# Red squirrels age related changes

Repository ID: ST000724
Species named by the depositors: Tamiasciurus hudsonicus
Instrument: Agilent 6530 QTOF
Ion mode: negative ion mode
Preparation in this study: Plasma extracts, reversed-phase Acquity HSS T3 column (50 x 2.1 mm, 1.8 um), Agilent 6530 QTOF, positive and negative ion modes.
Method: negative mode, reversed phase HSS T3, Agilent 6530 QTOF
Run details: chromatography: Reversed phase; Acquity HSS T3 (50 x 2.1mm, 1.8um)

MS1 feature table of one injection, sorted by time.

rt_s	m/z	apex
1365	477.352	5.7e3
1365	475.342	5.7e3
1365	551.399	5.5e3
1365	945.648	5.4e3
1365	459.298	5.3e3
1365	700.398	5.1e3
1365	553.407	5.1e3
1365	215.033	4.8e3
1365	907.673	4.1e3
1365	277.148	3.9e3
1365	117.928	3.7e3
1365	505.359	3.3e3
1365	411.315	3.2e3
1365	922.644	3.0e3
1365	488.339	2.7e3
1365	408.163	2.4e3
1365	496.397	2.3e3
1365	682.393	2.3e3
1365	529.360	2.1e3
1365	549.395	2.0e3
1365	436.318	1.9e3
1365	603.422	1.9e3
1365	547.397	1.8e3
1365	353.202	1.7e3
1365	976.679	1.6e3
1365	532.369	1.6e3
1366	594.380	9.6e3
1366	436.124	9.3e3
1366	521.407	8.7e3
1366	895.631	8.3e3
1366	883.677	6.0e3
1366	193.857	6.0e3
1366	442.149	5.9e3
1366	658.393	5.6e3
1366	877.656	4.2e3
1366	396.141	4.1e3
1366	455.326	3.9e3
1366	456.138	3.8e3
1366	468.365	3.0e3
1366	449.330	2.4e3
1366	397.227	2.2e3
1366	676.397	2.0e3
1366	525.389	1.9e3
1366	503.346	1.8e3
1366	680.393	1.7e3
1366	764.524	1.7e3
1366	488.163	1.7e3
1366	293.180	1.7e3
1366	447.145	1.6e3
1366	550.402	1.6e3
1366	217.031	1.5e3
1366	275.169	1.5e3
1366	415.210	9.1e3
1366	661.400	4.2e3
1366	405.177	3.6e3
1366	155.865	2.7e3
1366	501.331	2.6e3
1366	414.127	2.6e3
1366	492.114	2.5e3
1366	640.409	2.5e3
1366	718.433	2.5e3
1366	494.110	2.5e3
1366	951.664	2.2e3
1366	738.378	2.1e3
1366	641.412	2.1e3
1366	750.400	2.0e3
1366	732.432	1.6e3
1366	752.409	1.5e3
1366	419.141	1.4e3
1367	694.430	3.8e3
1367	717.438	3.1e3
1367	698.623	2.8e3
1367	585.398	1.9e3
1367	407.172	1.5e3
1367	399.327	6.6e3
1367	409.186	2.9e3
1367	708.439	2.3e3
1367	451.172	1.8e3
1368	464.182	2.2e3
1368	417.138	1.7e3
1369	450.168	4.5e3
1369	431.193	2.6e3
1369	341.304	2.1e3
1369	552.369	9.7e3
1369	429.173	3.5e3
1369	522.276	2.0e3
1369	592.303	1.5e3
1369	477.180	1.5e3
1370	448.152	3.3e3
1370	382.181	2.2e3
1370	398.236	2.2e3
1370	480.361	1.8e3
1370	600.299	1.5e3
1370	502.207	1.4e3
1370	639.356	8.8e3
1370	582.379	4.3e3
1370	450.163	4.0e3
1371	513.414	9.0e3
1371	545.260	4.7e3
1371	136.891	3.4e3
